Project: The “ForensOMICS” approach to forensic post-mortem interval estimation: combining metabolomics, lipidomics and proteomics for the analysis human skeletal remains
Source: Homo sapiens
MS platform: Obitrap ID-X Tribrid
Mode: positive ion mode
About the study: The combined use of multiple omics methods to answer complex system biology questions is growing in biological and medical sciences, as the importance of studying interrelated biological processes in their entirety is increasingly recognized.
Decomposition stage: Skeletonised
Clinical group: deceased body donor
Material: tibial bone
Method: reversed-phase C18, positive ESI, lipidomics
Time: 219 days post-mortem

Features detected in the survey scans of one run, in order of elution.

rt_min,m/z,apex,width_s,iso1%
13.87,539.7203,2.5e5,2,-
13.87,990.1830,2.4e5,8,-
13.87,470.3973,2.4e5,6,-
13.87,602.9457,2.3e5,4,-
13.87,886.7938,2.2e5,5,-
13.87,622.7748,2.1e5,6,-
13.91,853.8036,6.3e5,8,40
13.91,946.8808,1.8e5,3,-
13.93,627.4383,3.6e5,2,-
13.95,408.3346,7.8e5,5,-
13.95,422.3861,7.7e5,7,-
13.95,890.8178,5.2e5,6,-
13.95,930.8485,5.1e5,6,70
13.95,646.9728,5.0e5,5,-
13.95,864.8006,4.7e5,4,-
13.95,836.7716,4.6e5,5,-
13.95,796.7412,4.6e5,6,-
13.95,469.3637,4.5e5,6,-
13.95,480.3924,4.0e5,5,-
13.95,624.9600,3.8e5,5,-
13.95,572.9354,2.9e5,5,-
13.95,431.3537,2.7e5,8,-
13.96,612.4296,1.0e6,5,-
13.96,695.1500,1.0e6,3,-
13.96,679.4347,9.7e5,2,-
13.96,908.6547,9.3e5,3,-
13.96,968.1703,9.2e5,3,-
13.96,391.3442,8.9e5,3,-
13.96,508.4597,8.9e5,3,-
13.96,549.0641,8.6e5,4,-
13.96,553.7268,8.3e5,4,111
13.96,823.7594,7.8e5,3,-
13.96,519.0445,7.5e5,9,85
13.96,466.4121,6.8e5,6,-
13.96,568.7373,6.6e5,5,-
13.96,394.3183,6.1e5,3,-
13.97,407.3393,1.0e6,4,-
13.97,642.4816,1.0e6,3,37
13.97,488.3615,9.7e5,4,-
13.97,596.5127,9.6e5,3,-
13.97,533.7203,9.0e5,5,133
13.97,686.5088,9.0e5,3,37
13.97,822.7564,8.6e5,5,-
13.97,621.7728,8.1e5,5,143
13.97,466.3768,7.8e5,5,-
13.97,612.5075,7.7e5,3,-
13.97,887.6124,7.5e5,5,122
13.97,865.5995,7.2e5,5,144
13.97,568.4811,7.1e5,4,-
13.97,542.4281,7.0e5,3,-
13.97,730.5342,6.6e5,4,-
13.97,586.4541,6.4e5,4,-
13.97,498.4029,6.3e5,3,-
13.97,444.3350,6.3e5,5,-
13.97,848.6341,6.1e5,4,-
13.97,752.5199,5.8e5,4,-
13.97,524.3771,5.6e5,5,88
13.97,550.6317,5.6e5,5,-
13.97,510.4390,5.3e5,7,-
13.97,524.4547,5.2e5,4,-
13.97,597.7537,4.9e5,6,109
13.97,480.4285,4.8e5,4,-
13.97,454.3763,4.5e5,5,-
13.97,602.9465,3.8e5,5,-
13.97,554.4658,3.7e5,6,-
13.97,820.7417,3.6e5,4,-
13.97,524.4190,3.3e5,2,-
13.97,666.1334,3.1e5,11,125
13.97,604.5850,2.9e5,3,-
13.97,967.6662,2.5e5,7,-
13.98,804.6084,9.8e5,4,-
13.98,700.6477,9.7e5,5,53
13.98,741.6422,7.9e5,5,-
13.98,622.6160,5.8e5,4,-
13.98,931.6394,5.0e5,8,82
13.98,594.9494,4.3e5,5,-
13.98,607.7663,3.8e5,6,-
13.98,504.3700,3.8e5,5,-
13.99,707.4941,1.0e6,2,-
13.99,562.5378,1.0e6,3,-
13.99,513.8911,9.8e5,4,54
13.99,708.5137,9.7e5,12,-
13.99,619.4418,9.4e5,3,-
13.99,923.6414,9.0e5,4,160
13.99,470.3529,8.7e5,4,-
13.99,872.7723,8.4e5,5,50
13.99,668.6583,8.3e5,3,-
13.99,636.4489,7.8e5,5,98
13.99,531.3893,7.6e5,5,-
13.99,473.3475,7.4e5,4,-
13.99,575.4160,7.3e5,3,-
13.99,432.2826,7.2e5,5,-
13.99,422.3502,7.1e5,5,-
13.99,656.6218,7.1e5,3,-
13.99,814.6328,6.7e5,4,-
13.99,465.3798,6.7e5,5,-
13.99,420.3214,6.5e5,5,-
13.99,476.3088,6.5e5,5,-
13.99,429.3208,6.5e5,4,-
13.99,560.5221,6.5e5,3,-
13.99,583.0783,6.3e5,5,98
13.99,846.7562,6.2e5,6,47
13.99,568.4031,6.1e5,5,-
13.99,813.6903,5.9e5,3,-
13.99,665.7998,5.9e5,5,-
13.99,651.1239,5.7e5,5,87
13.99,448.3398,5.7e5,4,-
13.99,1055.9029,5.6e5,3,-
13.99,612.7634,5.6e5,4,-
13.99,656.4573,5.5e5,6,-
13.99,509.7012,5.5e5,5,-
13.99,491.8783,5.4e5,6,-
13.99,899.7927,5.4e5,5,-
13.99,627.1043,5.4e5,4,-
13.99,642.1151,5.4e5,6,92
13.99,680.8092,5.2e5,6,-
13.99,700.6011,5.0e5,5,-
13.99,705.5171,4.8e5,4,-
13.99,990.1840,4.7e5,2,-
13.99,536.4056,4.7e5,7,-
13.99,757.0385,4.6e5,9,-
13.99,539.3867,4.6e5,5,107
13.99,801.0657,4.5e5,5,-
13.99,838.7867,4.4e5,5,-
13.99,709.6154,4.3e5,5,-
13.99,391.3081,4.3e5,4,-
13.99,909.6240,4.3e5,7,-
13.99,492.3662,4.1e5,4,-
13.99,727.5293,4.0e5,5,-
13.99,810.7563,3.6e5,6,-
13.99,550.9222,2.1e5,12,-
14.03,910.8613,3.3e5,5,51
14.03,858.8651,2.2e5,4,-
14.04,932.8639,2.6e5,4,-
14.05,848.7714,1.0e6,4,-
14.05,822.7556,5.7e5,3,-
14.05,773.5397,3.1e5,7,-
14.05,495.0255,2.7e5,3,-
14.05,907.8534,2.5e5,6,-
14.05,469.8646,2.4e5,15,-
14.05,564.3602,2.2e5,6,-
14.05,533.3894,2.0e5,6,-
14.05,687.4348,2.0e5,7,-
14.05,879.6513,2.0e5,6,-
14.05,580.9330,2.0e5,5,-
14.05,485.3576,1.9e5,5,-
14.06,554.0611,6.3e5,3,-
14.06,779.0504,4.6e5,3,-
14.06,627.4384,4.1e5,6,-
14.06,641.7795,4.0e5,3,-
14.06,1006.8402,4.0e5,6,-
14.06,514.3779,3.5e5,7,-
14.06,695.1495,3.3e5,3,-
14.06,895.8539,3.2e5,9,-
14.06,643.4088,2.9e5,7,-
14.06,932.1405,2.9e5,11,-
14.06,829.7078,2.6e5,4,-
14.06,470.8541,2.5e5,13,-
14.06,815.5809,2.5e5,6,-
14.06,908.6534,2.5e5,5,-
14.06,994.7539,2.4e5,19,-
14.06,947.8849,2.3e5,7,-
14.06,718.5294,2.3e5,10,-
14.06,621.4419,2.2e5,6,-
14.06,989.6807,2.0e5,11,-
14.06,921.8690,2.0e5,7,68
14.06,537.5372,1.9e5,7,-
14.10,364.3160,1.8e5,15,-
14.11,613.0965,2.0e5,4,-
14.11,972.8969,1.9e5,4,-
14.14,890.8553,2.0e5,7,-
14.16,797.7199,1.8e5,4,-
14.19,909.6249,3.3e5,5,-
14.19,423.3891,2.2e5,7,-
14.19,808.8134,2.1e5,6,51
14.19,881.8718,2.0e5,6,-
14.23,487.3625,4.5e5,5,-
14.23,921.6930,4.4e5,3,-
14.23,961.9006,3.7e5,9,-
14.23,748.5713,2.7e5,2,-
14.23,575.4150,2.5e5,4,-
14.23,650.6463,2.4e5,8,-
14.23,986.9125,2.1e5,14,69
14.23,821.6064,2.1e5,3,-
14.23,950.9265,1.9e5,8,-
14.25,429.3205,2.0e5,4,-
14.26,848.7715,9.7e5,2,53
14.26,872.7721,5.7e5,2,-
14.26,846.7561,5.3e5,2,-
14.26,850.7861,5.0e5,3,-
14.26,898.7876,4.6e5,2,-
14.28,960.8977,4.4e5,9,-
14.28,989.6798,2.2e5,3,-
14.28,433.2857,1.9e5,3,-
14.29,934.8817,4.2e5,7,-
14.29,936.8949,3.9e5,6,-
14.29,846.8653,3.8e5,6,52
14.29,810.7151,2.8e5,7,-
14.29,962.9084,2.6e5,6,-
14.32,908.8659,1.0e6,6,58
